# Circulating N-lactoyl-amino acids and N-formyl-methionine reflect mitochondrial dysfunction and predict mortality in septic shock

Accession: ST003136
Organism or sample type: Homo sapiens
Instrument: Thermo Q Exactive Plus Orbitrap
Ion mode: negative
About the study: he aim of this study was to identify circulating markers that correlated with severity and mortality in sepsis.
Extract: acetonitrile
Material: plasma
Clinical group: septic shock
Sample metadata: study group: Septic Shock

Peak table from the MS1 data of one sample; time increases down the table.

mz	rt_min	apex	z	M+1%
850.023	6.22	1.7e5	-	-
733.940	6.22	1.6e5	-	-
140.009	6.22	1.6e5	-	-
183.064	6.22	1.5e5	-	-
272.013	6.22	1.5e5	-	-
618.951	6.22	1.2e5	-	-
560.978	6.22	1.1e5	-	-
607.472	6.22	1.0e5	-	-
614.986	6.24	8.8e5	-	-
532.983	6.24	8.7e5	1	34
680.958	6.24	7.5e5	-	-
586.974	6.24	6.7e5	2	38
594.990	6.24	4.7e5	2	37
688.974	6.24	3.7e5	-	-
545.973	6.24	3.1e5	-	-
729.976	6.24	2.9e5	-	-
565.969	6.24	2.6e5	-	-
815.942	6.24	2.1e5	-	-
868.926	6.24	1.9e5	-	-
681.460	6.24	1.8e5	-	-
265.017	6.24	1.8e5	-	-
504.971	6.24	1.8e5	-	-
802.954	6.24	1.7e5	-	-
146.025	6.24	1.7e5	-	-
774.942	6.24	1.5e5	-	-
722.462	6.24	1.5e5	-	-
642.981	6.24	1.0e5	-	-
140.998	6.26	8.6e5	-	-
142.996	6.26	7.5e5	-	-
450.980	6.26	6.8e5	-	-
368.977	6.26	6.1e5	-	-
353.150	6.26	4.4e5	-	-
401.130	6.26	4.1e5	-	-
598.955	6.26	2.9e5	-	-
183.014	6.26	2.5e5	-	-
341.109	6.26	2.1e5	-	-
516.952	6.26	1.7e5	-	-
143.035	6.26	1.7e5	-	-
274.977	6.26	1.7e5	-	-
136.052	6.26	1.4e5	-	-
